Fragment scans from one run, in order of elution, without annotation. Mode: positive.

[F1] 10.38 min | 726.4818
Ion m/z, rel. int. %
117.0892, 1
123.0400, 3
137.0559, 1
179.0656, 1
181.0815, 2
183.0610, 1
193.0813, 1
195.0974, 1
197.0776, 2
209.0760, 2
223.0898, 1
233.1729, 1
237.1052, 2
253.1005, 1
255.1177, 2
267.1205, 1
329.1548, 2
369.1889, 1
381.1795, 1
381.2265, 1
385.1800, 1
389.2503, 1
397.1796, 1
403.1896, 1
409.2658, 1
447.2865, 2
468.2976, 1
621.4056, 1
679.4564, 1
685.4301, 1
723.4662, 1
726.4818, 100

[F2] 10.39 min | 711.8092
Ion m/z, rel. int. %
99.0782, 1
117.0887, 2
123.0399, 6
137.0548, 3
175.1304, 2
179.0661, 1
181.0809, 2
186.1224, 1
195.0987, 2
197.0783, 4
209.0777, 3
221.1127, 2
223.0910, 1
235.1292, 1
237.1081, 2
251.1237, 2
253.1019, 2
255.1211, 2
267.1181, 2
271.1123, 1
295.1498, 2
311.1440, 1
329.1526, 3
353.1522, 1
353.1894, 2
388.2395, 1
397.1800, 1
403.1916, 2
405.2417, 1
409.2607, 2
417.2606, 1
423.1863, 1
446.2799, 1
447.2873, 1
621.4178, 1
711.8062, 100

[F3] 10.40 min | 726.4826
Ion m/z, rel. int. %
117.0914, 2
123.0407, 4
137.0558, 2
179.0653, 1
181.0811, 3
193.0826, 1
195.0966, 2
197.0779, 3
209.0755, 3
211.0927, 1
221.1115, 2
235.1292, 1
237.1070, 2
251.0869, 1
251.1218, 2
253.1397, 1
255.1161, 2
295.1464, 1
309.1622, 1
311.1435, 1
329.1539, 2
369.1860, 1
381.1844, 1
385.1805, 1
403.1902, 1
409.2571, 1
410.2514, 1
438.2845, 1
467.3005, 1
468.2945, 1
505.3304, 1
685.4257, 2
686.4305, 1
726.4824, 100

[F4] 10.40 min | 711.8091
Ion m/z, rel. int. %
117.0905, 1
123.0407, 3
137.0555, 2
175.1325, 1
181.0820, 2
183.0615, 1
193.0798, 1
195.0974, 1
197.0750, 2
209.0764, 2
211.0903, 1
223.0908, 1
235.1270, 1
237.1064, 3
251.0863, 1
253.1035, 1
255.1181, 2
267.1184, 2
271.1122, 1
293.1377, 1
311.1453, 1
329.1551, 2
341.1521, 1
351.1750, 1
367.1665, 1
369.1842, 1
385.1759, 1
395.2010, 1
403.1945, 1
417.2591, 1
447.2809, 1
475.3041, 1
505.3254, 1
621.4113, 1
709.3638, 1
711.8064, 100

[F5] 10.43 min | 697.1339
Ion m/z, rel. int. %
117.0888, 2
123.0401, 5
137.0558, 4
165.0518, 1
175.1293, 2
181.0821, 2
193.0816, 3
195.0964, 2
197.0772, 4
211.0904, 2
223.0925, 1
237.1064, 3
251.1220, 2
253.1412, 1
255.1176, 3
267.1172, 1
295.1515, 2
309.1652, 1
323.1443, 1
329.1545, 3
341.1531, 1
351.2133, 1
353.1530, 1
355.1724, 1
369.1830, 1
387.1941, 2
393.1881, 1
395.2389, 1
397.1778, 1
409.2167, 1
409.2585, 2
424.2604, 1
453.2896, 2
505.3277, 1
695.3420, 2
697.1315, 100

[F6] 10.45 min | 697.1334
Ion m/z, rel. int. %
123.0400, 3
137.0561, 2
157.1017, 1
177.0871, 1
179.0655, 1
181.0809, 2
183.0632, 1
193.0801, 2
195.0958, 2
197.0769, 2
207.0963, 1
209.0765, 3
211.0910, 1
237.1066, 2
251.1214, 1
255.1160, 1
267.1187, 1
295.1525, 1
311.1448, 1
329.1534, 2
361.2209, 1
367.1689, 1
381.1818, 1
383.1973, 1
385.1786, 1
387.1959, 1
395.2417, 1
399.2003, 1
409.2615, 1
424.2672, 1
438.2832, 1
447.2876, 2
453.2862, 1
453.7883, 1
679.4550, 1
697.1309, 100

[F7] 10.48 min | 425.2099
Ion m/z, rel. int. %
95.0835, 15
109.1003, 18
121.0622, 18
123.0398, 100
123.0805, 20
137.0542, 15
137.0947, 14
163.0700, 24
177.0844, 15
179.0638, 31
179.1025, 27
181.0809, 45
183.0606, 32
193.0807, 25
195.0963, 22
197.0750, 20
207.0981, 13
209.0770, 20
221.1138, 31
223.0905, 34
235.0901, 23
235.1275, 27
237.1080, 73
251.0891, 13
251.1215, 20
255.1153, 20
265.1038, 19
277.1400, 18
279.1148, 18
293.1350, 28
295.1462, 28
349.1562, 13
365.1931, 21
423.1953, 29
423.2293, 43
425.2089, 29

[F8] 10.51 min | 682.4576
Ion m/z, rel. int. %
117.0898, 1
123.0407, 5
137.0570, 3
179.0677, 1
181.0828, 4
193.0819, 2
195.0981, 2
197.0774, 3
209.0755, 3
211.0921, 2
223.0911, 1
235.1296, 1
237.1074, 3
251.1219, 2
255.1173, 2
269.1363, 1
325.1573, 2
329.1513, 3
341.1555, 2
389.2488, 1
431.2754, 1
438.2832, 2
447.2915, 2
678.9422, 2
679.4453, 2
680.4585, 6
680.7087, 7
680.9554, 6
682.4561, 100

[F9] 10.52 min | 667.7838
Ion m/z, rel. int. %
117.0889, 2
123.0403, 6
137.0554, 2
175.1319, 2
179.0666, 1
181.0801, 3
193.0824, 2
195.0962, 2
197.0764, 2
209.0760, 3
211.0915, 2
221.1113, 2
235.1209, 1
237.1068, 3
249.1079, 1
251.1241, 2
255.1186, 2
267.1194, 2
271.1129, 2
295.1507, 2
307.1487, 1
311.1441, 2
313.1961, 1
329.1521, 2
369.1888, 1
381.1855, 2
389.2464, 3
409.2627, 2
438.2810, 2
447.2919, 1
467.3048, 2
505.3268, 2
621.4142, 1
665.3376, 1
667.7818, 100

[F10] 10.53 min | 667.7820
Ion m/z, rel. int. %
117.0898, 2
123.0402, 5
137.0561, 2
175.1300, 2
179.0669, 1
181.0817, 3
193.0809, 2
195.0980, 2
197.0761, 2
209.0754, 2
221.1120, 1
223.0924, 1
237.1082, 3
251.1242, 1
253.1037, 2
255.1167, 2
267.1154, 1
295.1434, 2
323.1482, 1
329.1530, 2
351.2158, 2
363.1774, 1
369.1838, 1
380.2436, 2
389.2481, 2
409.2596, 2
438.2800, 1
447.2910, 2
467.3042, 2
496.3200, 2
505.3253, 2
525.3422, 2
563.3705, 2
667.7816, 100

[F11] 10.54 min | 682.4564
Ion m/z, rel. int. %
117.0880, 1
123.0406, 3
137.0554, 1
181.0813, 2
193.0817, 2
195.0968, 2
197.0764, 3
209.0761, 2
211.0913, 2
223.0905, 1
237.1064, 2
253.1033, 1
255.1179, 2
267.1193, 1
323.1450, 1
329.1536, 2
341.1538, 1
367.1685, 1
381.1816, 1
385.1783, 1
389.2450, 1
433.2736, 1
438.2809, 1
460.2940, 1
467.3035, 1
496.3226, 1
518.3372, 1
678.9346, 2
679.4501, 1
680.4583, 5
680.7039, 6
682.4564, 100

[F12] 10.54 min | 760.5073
Ion m/z, rel. int. %
123.0407, 3
133.0835, 1
137.0555, 2
179.1037, 1
181.0816, 2
183.0608, 1
193.0807, 1
195.0974, 1
197.0771, 2
209.0769, 1
211.0926, 1
223.0615, 1
223.0928, 1
237.1091, 1
251.1253, 1
253.1006, 1
255.1185, 2
267.1216, 2
269.1328, 1
271.1119, 1
329.1543, 2
341.1524, 1
355.0651, 2
377.2044, 1
385.1811, 1
387.1938, 1
399.1938, 1
403.1884, 2
419.1863, 1
443.2187, 1
447.2931, 1
461.2869, 1
490.3085, 1
519.3263, 1
757.6129, 2
760.5054, 100

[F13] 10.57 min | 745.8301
Ion m/z, rel. int. %
99.0799, 1
115.0740, 1
123.0400, 3
133.0849, 1
137.0565, 3
165.0525, 1
177.0861, 1
177.1086, 1
181.0827, 2
183.0615, 1
193.0805, 1
195.0968, 2
197.0766, 3
209.0756, 1
211.0914, 1
223.0914, 1
237.1077, 1
253.1040, 1
253.1401, 1
255.1183, 2
267.1167, 1
295.1477, 1
313.1561, 1
329.1543, 2
369.1818, 1
381.1862, 1
385.1796, 2
387.1907, 1
409.2597, 1
425.2096, 1
443.2171, 1
447.2863, 1
505.3264, 1
743.3673, 1
743.6088, 2
745.8298, 100

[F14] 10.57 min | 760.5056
Ion m/z, rel. int. %
87.0425, 1
117.0898, 1
123.0401, 5
137.0556, 3
179.0658, 1
181.0817, 3
183.0627, 1
193.0814, 1
195.0984, 2
197.0768, 3
209.0764, 2
211.0920, 2
223.0901, 1
237.1063, 2
253.1030, 1
255.1173, 3
267.1168, 3
271.1124, 1
295.1489, 1
309.1641, 1
311.1481, 1
329.1552, 1
341.1516, 1
355.0687, 1
381.1865, 1
385.1823, 1
387.1937, 2
397.1779, 1
403.1910, 2
441.2088, 1
443.2227, 2
461.2805, 1
737.4963, 1
757.3772, 2
757.5989, 1
760.5048, 100

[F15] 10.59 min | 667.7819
Ion m/z, rel. int. %
117.0892, 1
123.0395, 2
137.0562, 1
175.1313, 1
181.0809, 1
193.0816, 1
195.0975, 1
197.0759, 1
209.0761, 1
233.1741, 1
255.1161, 1
313.1954, 1
329.1539, 1
351.2217, 1
380.2442, 2
389.2441, 1
409.2613, 1
438.2818, 2
438.7845, 1
447.2884, 2
467.3071, 2
467.8052, 1
496.3237, 1
496.8280, 1
505.3318, 1
525.3459, 1
563.3723, 1
621.4122, 2
667.7816, 100

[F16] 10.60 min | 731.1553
Ion m/z, rel. int. %
117.0890, 1
123.0395, 3
137.0554, 3
175.1318, 1
181.0820, 2
193.0820, 2
195.0991, 1
197.0765, 2
209.0776, 2
211.0895, 1
223.0924, 1
237.1050, 1
251.1231, 1
255.1173, 2
295.1507, 1
329.1543, 2
369.1883, 1
385.1807, 1
387.1933, 2
399.1978, 1
446.2855, 1
447.2880, 1
496.3248, 1
504.3181, 1
679.4548, 1
727.6131, 2
727.9906, 2
728.2355, 3
728.4841, 4
728.6118, 2
728.7401, 3
728.9880, 3
729.2405, 1
729.4974, 1
729.5950, 2
731.1545, 100

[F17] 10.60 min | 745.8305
Ion m/z, rel. int. %
123.0409, 4
133.0845, 1
137.0562, 2
181.0822, 2
193.0813, 1
195.0970, 1
197.0770, 3
207.0948, 1
209.0756, 3
211.0917, 1
223.0914, 1
237.1055, 2
251.1237, 1
255.1145, 2
267.1216, 1
271.1106, 1
295.1482, 1
311.1453, 1
329.1542, 2
341.1535, 1
369.1829, 1
385.1808, 1
387.1978, 2
389.2488, 1
391.2335, 1
439.2743, 1
439.7766, 1
443.2216, 1
496.3213, 1
505.3335, 1
526.3356, 1
584.3772, 1
742.6365, 1
743.3766, 2
743.6071, 2
745.8298, 100

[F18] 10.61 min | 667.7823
Ion m/z, rel. int. %
117.0900, 1
123.0412, 2
137.0555, 1
181.0816, 1
186.1216, 1
195.0978, 1
197.0769, 1
209.0752, 1
233.1731, 1
237.1088, 1
253.1034, 1
255.1182, 1
313.1970, 1
329.1538, 1
351.2233, 1
380.2431, 1
389.2478, 1
409.2650, 2
409.7664, 1
438.2855, 2
438.7858, 1
447.2892, 2
467.3059, 1
467.8079, 1
496.3263, 1
496.8284, 1
505.3303, 2
525.3468, 1
563.3765, 1
621.4119, 2
667.7817, 100

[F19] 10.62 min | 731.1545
Ion m/z, rel. int. %
123.0402, 2
137.0565, 2
181.0818, 2
183.0607, 1
186.1197, 1
195.0973, 1
197.0765, 2
209.0766, 2
237.1089, 1
253.1030, 1
255.1200, 1
329.1555, 2
341.1550, 1
369.1829, 1
385.1798, 1
387.1987, 1
411.1953, 1
425.2102, 1
438.2834, 2
446.2851, 1
447.2935, 1
467.3039, 1
475.3034, 1
504.3207, 1
533.3466, 1
562.3596, 1
727.6103, 1
727.9893, 2
728.2382, 3
728.4857, 3
728.6164, 1
728.7391, 2
728.9890, 2
729.3954, 1
729.5945, 2
731.1546, 100

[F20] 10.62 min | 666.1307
Ion m/z, rel. int. %
117.0886, 27
123.0407, 100
137.0563, 36
181.0818, 43
193.0836, 34
195.0976, 39
197.0776, 49
209.0766, 50
221.1129, 27
237.1088, 31
255.1183, 45
313.1962, 41
329.1563, 36
351.2184, 35
369.1880, 30
380.2408, 31
389.2491, 58
409.2617, 87
409.7644, 48
438.2854, 54
438.7806, 45
447.2917, 78
467.3042, 53
467.8084, 40
496.3253, 39
505.3309, 56
525.3466, 29
554.3649, 38
563.3745, 54
621.4136, 58

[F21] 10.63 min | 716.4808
Ion m/z, rel. int. %
117.0903, 3
121.0624, 1
123.0400, 4
137.0557, 3
181.0811, 2
193.0797, 2
195.0951, 2
197.0770, 4
209.0758, 3
211.0927, 1
223.0928, 1
237.1069, 2
239.0864, 2
253.1022, 1
255.1161, 2
283.1138, 1
295.1492, 2
311.1438, 1
329.1548, 3
341.1524, 2
345.1465, 1
385.1789, 1
387.1953, 2
389.2474, 1
399.1927, 2
409.2581, 2
411.1918, 1
415.1928, 1
425.2097, 2
667.4427, 2
667.7785, 2
668.1130, 2
713.6058, 2
714.6047, 2
714.9634, 2
716.4794, 100

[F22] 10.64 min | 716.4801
Ion m/z, rel. int. %
99.0800, 1
117.0907, 1
123.0405, 4
137.0558, 3
181.0819, 3
193.0838, 1
195.0968, 2
197.0772, 2
209.0753, 1
211.0914, 2
223.0925, 2
237.1077, 2
255.1168, 2
271.1150, 1
295.1491, 2
311.1452, 1
313.1595, 2
329.1546, 3
366.2227, 1
369.1863, 1
385.1825, 1
387.1959, 1
399.1983, 1
403.1971, 1
438.2836, 2
447.2900, 2
467.3060, 1
511.3274, 1
621.4123, 1
655.5781, 1
667.7792, 1
668.1216, 2
713.3546, 2
713.6149, 2
714.9633, 3
716.4807, 100

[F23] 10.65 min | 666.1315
Ion m/z, rel. int. %
117.0898, 27
123.0401, 100
137.0572, 60
181.0820, 59
186.1215, 27
193.0810, 28
195.0982, 34
197.0765, 55
209.0771, 52
211.0912, 36
223.0943, 33
237.1096, 35
251.1222, 33
255.1177, 55
267.1196, 34
311.1447, 53
329.1530, 65
341.1568, 32
343.1663, 30
345.1534, 35
367.1680, 32
380.2393, 30
389.2480, 43
409.2610, 67
409.7652, 30
438.2857, 65
447.2869, 53
467.3035, 43
467.8065, 27
496.3309, 28
505.3295, 38
563.3701, 41
621.4148, 44

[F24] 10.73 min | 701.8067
Ion m/z, rel. int. %
123.0407, 4
137.0559, 3
181.0812, 2
183.0588, 1
193.0818, 1
195.0993, 1
197.0771, 2
209.0783, 3
211.0925, 2
237.1079, 2
255.1170, 3
283.1149, 1
311.1445, 1
313.1616, 1
325.1604, 1
329.1570, 3
341.1525, 1
343.1705, 1
345.1531, 1
369.1843, 1
375.2362, 1
385.1782, 1
387.1988, 1
399.1952, 1
403.1910, 1
409.2620, 1
433.2762, 1
467.3041, 2
489.3174, 1
505.3304, 1
698.6093, 1
698.6481, 1
699.3459, 2
699.5449, 2
699.5882, 3
701.8055, 100

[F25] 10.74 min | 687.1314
Ion m/z, rel. int. %
123.0409, 4
137.0547, 1
181.0818, 2
193.0820, 1
197.0783, 2
197.1139, 1
209.0773, 1
211.0932, 1
237.1082, 1
253.1025, 1
255.1181, 2
267.1199, 1
295.1507, 1
313.1584, 2
325.1590, 1
329.1544, 3
369.1848, 1
380.2471, 2
381.1867, 1
383.2031, 1
385.1770, 1
387.1956, 1
389.2493, 1
409.2614, 1
438.2834, 1
438.7870, 1
447.2910, 2
467.3046, 1
496.3277, 1
505.3293, 1
563.3694, 1
621.4255, 1
679.4611, 1
685.4290, 3
685.5693, 2
687.1298, 100

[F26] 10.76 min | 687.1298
Ion m/z, rel. int. %
117.0901, 1
123.0396, 2
137.0569, 1
157.1191, 1
181.0814, 1
183.0611, 1
186.1209, 1
195.0971, 1
197.0778, 1
209.0761, 1
211.0931, 1
223.0930, 1
255.1177, 1
311.1452, 1
313.1597, 1
329.1555, 1
351.2166, 1
371.2372, 1
380.2436, 1
385.1793, 1
389.2476, 1
409.2603, 1
438.2849, 2
447.2901, 1
467.3046, 2
496.3259, 1
505.3315, 2
563.3700, 1
621.4135, 1
627.5638, 1
679.4558, 1
680.4601, 1
685.3754, 1
685.4350, 2
685.5692, 2
687.1289, 100

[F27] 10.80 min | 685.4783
Ion m/z, rel. int. %
117.0902, 54
123.0405, 66
137.0564, 45
175.1319, 29
181.0814, 39
195.0979, 45
197.0767, 38
209.0771, 41
253.1026, 29
255.1181, 52
313.1948, 38
325.1591, 34
329.1552, 69
351.2178, 40
369.1822, 32
380.2452, 44
380.7417, 33
389.2491, 57
409.2624, 80
409.7627, 29
438.2837, 100
438.7839, 33
447.2882, 76
467.3041, 70
467.8094, 40
496.3218, 76
505.3329, 62
525.3455, 44
554.3674, 32
563.3709, 45
621.4140, 41
622.4183, 37
679.4526, 80
683.3495, 33

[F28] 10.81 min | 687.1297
Ion m/z, rel. int. %
117.0894, 1
123.0406, 1
137.0559, 1
181.0824, 1
195.0965, 1
197.0751, 1
209.0749, 1
237.1055, 1
255.1186, 1
313.1958, 1
329.1553, 1
331.2065, 1
351.2242, 1
371.2391, 1
380.2428, 1
389.2468, 2
409.2646, 1
409.7658, 1
438.2856, 2
438.7863, 1
447.2886, 2
467.3052, 2
467.8059, 1
496.3256, 1
505.3304, 1
525.3455, 1
525.8480, 1
554.3627, 1
563.3723, 1
621.4143, 1
679.4523, 1
685.4382, 2
685.5643, 1
687.1300, 100

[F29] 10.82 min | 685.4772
Ion m/z, rel. int. %
117.0897, 58
123.0416, 42
137.0546, 40
181.0818, 36
193.0825, 34
195.0949, 34
197.0764, 40
209.0767, 40
237.1102, 39
251.1222, 33
255.1183, 58
329.1535, 51
351.2210, 43
369.1828, 45
380.2401, 41
389.2479, 63
409.2636, 65
409.7676, 33
438.2856, 90
438.7886, 35
447.2900, 100
467.3057, 86
467.8067, 34
496.3262, 61
505.3282, 93
525.3447, 42
554.3693, 41
563.3734, 65
621.4127, 54
679.4554, 76
680.4568, 34
683.3453, 40

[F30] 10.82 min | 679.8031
Ion m/z, rel. int. %
117.0908, 39
123.0399, 47
181.0826, 24
186.1205, 20
197.0777, 27
209.0746, 24
211.0918, 17
237.1069, 18
313.1591, 17
313.1935, 27
323.1453, 18
329.1532, 21
342.2164, 18
351.2230, 32
371.2390, 24
380.2424, 72
389.2457, 52
409.2642, 94
409.7656, 28
429.2799, 19
438.2845, 65
438.7867, 38
447.2881, 63
448.2905, 19
467.3050, 100
467.8058, 37
496.3249, 63
496.8274, 30
505.3293, 33
525.3434, 39
525.8482, 22
554.3671, 26
554.8667, 19
563.3733, 17
583.3851, 21
621.4130, 25

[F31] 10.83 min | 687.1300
Ion m/z, rel. int. %
99.0813, 1
117.0896, 1
123.0405, 1
137.0564, 1
175.1338, 1
181.0811, 1
195.0974, 1
197.0760, 1
237.1073, 1
255.1181, 1
313.1960, 1
329.1541, 1
351.2241, 1
380.2459, 1
380.7444, 1
385.1801, 1
389.2483, 1
409.2663, 1
409.7659, 1
438.2839, 1
438.7867, 1
447.2890, 1
467.3037, 1
467.8100, 1
496.3276, 1
496.8250, 1
505.3319, 1
525.3478, 1
554.3659, 1
563.3721, 1
621.4161, 1
627.5631, 1
679.4536, 1
685.4384, 2
685.5690, 1
687.1293, 100

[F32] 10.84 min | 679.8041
Ion m/z, rel. int. %
117.0902, 54
123.0408, 61
137.0568, 25
175.1303, 28
183.0614, 25
186.1210, 22
197.0777, 38
211.0921, 27
233.1720, 25
255.1182, 25
313.1979, 24
331.2066, 32
351.2202, 44
380.2446, 55
389.2505, 65
409.2633, 91
409.7665, 48
429.2789, 28
437.2715, 23
438.2858, 100
438.7865, 29
447.2906, 85
467.3063, 100
467.8062, 28
496.3262, 71
496.8228, 41
505.3309, 56
525.3484, 51
525.8506, 29
554.3687, 40
554.8676, 25
563.3724, 31
583.3864, 31
603.4019, 23
621.4120, 34
677.4685, 26

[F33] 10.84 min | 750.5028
Ion m/z, rel. int. %
117.0901, 1
123.0404, 2
137.0555, 1
175.1315, 1
181.0806, 1
193.0806, 1
197.0772, 2
209.0757, 2
211.0934, 1
237.1091, 1
251.1222, 1
253.1017, 1
255.1180, 1
269.1311, 1
283.1140, 1
285.1282, 1
329.1538, 2
341.1540, 1
369.1825, 1
381.1889, 1
385.1843, 1
387.1948, 1
393.1829, 1
403.1905, 2
417.2599, 1
427.1891, 1
438.2852, 1
443.2255, 1
447.2916, 1
504.3182, 1
505.3288, 1
750.5024, 100

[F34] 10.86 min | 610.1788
Ion m/z, rel. int. %
73.0465, 8
123.0411, 8
137.0558, 5
147.0640, 11
149.0435, 20
167.0542, 10
221.0818, 27
222.0832, 7
225.0408, 5
239.0929, 32
240.0929, 7
266.9963, 18
267.9958, 6
281.0482, 19
285.0070, 34
286.0069, 8
287.0048, 5
299.0584, 33
300.0597, 8
301.0571, 4
344.9735, 6
355.0668, 100
356.0671, 31
357.0652, 19
400.9818, 11
401.9822, 5
415.0316, 8
416.0351, 4
418.9912, 10
419.9929, 4

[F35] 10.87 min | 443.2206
Ion m/z, rel. int. %
121.0604, 23
123.0407, 100
125.0203, 14
137.0565, 40
138.0640, 12
139.0714, 19
165.0521, 17
177.0885, 22
179.0659, 37
179.1013, 22
181.0809, 52
183.0603, 42
193.0824, 21
195.0978, 42
197.0768, 52
207.0990, 13
209.0795, 26
211.0946, 13
221.1115, 21
223.0914, 34
235.0928, 12
235.1295, 27
237.1084, 58
237.1450, 30
251.1217, 21
253.1004, 15
255.1176, 73
279.1521, 13
283.1079, 12
295.1478, 17
311.1441, 25
313.1595, 16
389.2996, 14
441.2022, 15
441.2375, 12
443.2210, 43

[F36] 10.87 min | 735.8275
Ion m/z, rel. int. %
117.0900, 1
123.0415, 2
137.0568, 2
175.1318, 1
181.0824, 2
193.0808, 1
195.1003, 1
197.0765, 2
211.0910, 1
235.1292, 1
237.1058, 1
251.1240, 1
255.1177, 2
267.1175, 1
271.1124, 1
313.1578, 1
329.1558, 2
345.1465, 1
369.1853, 1
385.1835, 1
387.1993, 1
389.2492, 1
395.2490, 1
403.1893, 1
409.2596, 1
427.2279, 1
447.2910, 1
453.2890, 1
540.3550, 1
686.7958, 2
687.1320, 2
687.4654, 1
709.4681, 1
733.3706, 1
733.4933, 1
735.8270, 100

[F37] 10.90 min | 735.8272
Ion m/z, rel. int. %
123.0401, 3
137.0562, 1
179.0649, 1
181.0812, 2
183.0636, 1
195.0967, 1
197.0755, 2
209.0785, 1
223.0915, 1
237.1066, 1
255.1167, 1
267.1177, 1
271.1136, 1
311.1461, 1
313.1567, 1
329.1536, 1
341.1593, 1
343.1729, 1
345.1500, 1
369.1882, 1
385.1844, 1
387.1939, 1
389.2494, 1
403.1979, 1
409.2620, 1
415.1935, 1
424.2654, 1
429.2784, 1
431.2757, 1
438.2838, 1
453.2879, 1
482.3094, 1
687.1335, 2
687.4673, 1
733.3445, 1
735.8273, 100

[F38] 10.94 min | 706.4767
Ion m/z, rel. int. %
123.0406, 4
137.0552, 3
181.0824, 3
193.0817, 2
195.0970, 2
197.0767, 3
209.0754, 1
211.0924, 2
237.1070, 1
255.1188, 3
271.1137, 1
293.1335, 1
295.1501, 1
311.1433, 1
325.1613, 2
329.1542, 4
330.1565, 1
341.1539, 1
380.2437, 1
385.1768, 1
387.1964, 1
389.2437, 1
399.1952, 1
403.1883, 2
409.2621, 2
438.2871, 1
447.2888, 1
467.3044, 2
496.3280, 1
505.3341, 2
525.3447, 1
679.4536, 1
706.4770, 100

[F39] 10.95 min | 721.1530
Ion m/z, rel. int. %
117.0895, 1
123.0403, 4
137.0548, 2
181.0804, 2
195.0961, 1
197.0759, 2
209.0771, 2
211.0949, 1
223.0925, 1
237.1072, 2
253.1046, 1
255.1171, 2
267.1180, 2
271.1148, 1
329.1538, 2
343.1696, 1
345.1520, 1
380.2409, 1
385.1804, 1
389.2481, 1
403.1905, 2
409.2638, 1
415.1890, 1
447.2952, 1
460.2927, 1
467.3051, 2
496.3257, 1
547.3611, 1
685.4271, 1
717.2249, 1
717.4830, 2
717.7338, 2
718.4666, 1
718.7090, 1
718.9642, 1
721.1523, 100

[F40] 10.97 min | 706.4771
Ion m/z, rel. int. %
117.0908, 1
123.0401, 2
137.0573, 1
175.1309, 1
181.0817, 1
195.0965, 1
197.0771, 2
211.0919, 1
237.1070, 1
255.1194, 1
283.1133, 1
313.1940, 1
329.1567, 2
351.2211, 1
380.2417, 1
380.7457, 1
385.1781, 1
389.2488, 1
399.1975, 1
403.1949, 1
409.2612, 2
409.7650, 1
438.2852, 2
438.7864, 1
447.2880, 1
467.3058, 1
467.8035, 1
496.3281, 2
505.3303, 1
525.3477, 1
525.8496, 1
554.3649, 1
563.3704, 1
621.4125, 1
679.4543, 1
706.4776, 100

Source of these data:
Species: Mus musculus
Mass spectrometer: maXis
Study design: Fecal metabolomics of mice to study how APE1 protects the digestive tract from DNA damage initiated by bacterial infection. Mouse groups (wild type, heterozygous, and other genotypes) were sampled at several weeks.
Preparation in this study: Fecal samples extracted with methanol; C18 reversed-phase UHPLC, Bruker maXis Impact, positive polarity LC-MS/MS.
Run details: extract: methanol; method: C18 RP-UHPLC, positive mode, maXis Impact; material: feces
Study: SEED Mouse Fecal
Repository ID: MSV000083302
